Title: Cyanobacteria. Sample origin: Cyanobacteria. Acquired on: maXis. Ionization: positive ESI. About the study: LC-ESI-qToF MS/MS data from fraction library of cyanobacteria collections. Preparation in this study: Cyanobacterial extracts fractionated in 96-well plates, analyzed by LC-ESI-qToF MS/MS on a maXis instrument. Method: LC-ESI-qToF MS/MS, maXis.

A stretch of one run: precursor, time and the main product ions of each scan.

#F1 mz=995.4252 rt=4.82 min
[432.201,48], [433.202,19], [438.171,68], [439.176,15], [440.167,28],
[441.173,13], [478.230,67], [494.197,64], [495.199,13], [496.196,25],
[540.203,100], [541.211,30], [542.200,33], [543.205,20]

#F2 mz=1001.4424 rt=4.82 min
[434.200,4], [438.171,6], [440.170,7], [478.234,100], [479.236,29],
[480.232,34], [481.229,7], [494.197,8], [496.196,4], [540.205,9],
[541.206,4], [542.201,17], [544.209,5], [546.223,14]

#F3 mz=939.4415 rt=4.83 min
[478.234,70], [479.238,34], [480.233,100], [481.235,35], [482.237,5]

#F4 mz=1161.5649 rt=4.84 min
[456.251,14], [458.247,6], [475.225,100], [475.727,42], [476.224,65],
[476.726,39], [477.223,25], [477.723,8], [702.847,23], [703.347,20],
[703.848,27], [704.348,23], [704.847,15], [705.348,8]

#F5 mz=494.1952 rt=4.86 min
[123.084,39], [155.081,33], [189.166,37], [236.097,49], [247.116,44],
[265.130,35], [271.130,45], [274.213,33], [283.187,36], [329.194,43],
[373.213,41], [402.816,35], [445.251,35], [492.243,100]

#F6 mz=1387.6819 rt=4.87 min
[475.225,100], [475.727,54], [476.224,87], [476.725,41], [477.224,21],
[477.725,11], [702.844,17], [703.347,13], [703.845,20], [704.345,14],
[704.845,11], [931.466,9], [931.964,8], [932.468,7]

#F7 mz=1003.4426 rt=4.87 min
[478.233,100], [479.237,26], [480.230,42], [481.233,11], [542.205,5],
[546.221,5], [547.226,4], [548.140,4], [548.218,4]

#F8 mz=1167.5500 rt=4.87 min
[420.274,29], [424.223,69], [456.250,57], [458.243,38], [483.211,100],
[483.712,30], [484.210,51], [510.168,58], [710.836,47], [711.331,53],
[711.829,75], [712.330,67], [712.827,34], [713.334,25]

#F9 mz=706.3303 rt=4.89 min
[424.225,33], [426.218,21], [438.169,27], [440.171,10], [456.250,14],
[475.225,91], [475.726,47], [476.221,100], [476.724,51], [477.224,34],
[483.211,9], [494.196,14], [703.846,14], [704.354,9]

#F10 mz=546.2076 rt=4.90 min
[94.041,9], [121.072,9], [161.795,10], [277.105,9], [294.168,8],
[318.215,9], [420.233,9], [426.236,8], [478.232,100], [479.238,52],
[480.229,49], [481.235,17], [497.189,8], [498.195,9]

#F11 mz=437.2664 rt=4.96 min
[140.042,61], [153.122,62], [154.039,62], [163.058,64], [199.076,69],
[207.003,62], [218.904,75], [291.147,61], [354.924,62], [357.215,76],
[363.138,61], [408.228,100], [424.233,65], [435.177,68]

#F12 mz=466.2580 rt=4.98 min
[135.080,18], [157.025,15], [237.148,18], [265.956,16], [293.298,18],
[297.152,16], [326.107,17], [402.209,18], [436.235,26], [436.871,16],
[444.110,18], [463.240,53], [463.769,19], [464.235,100]
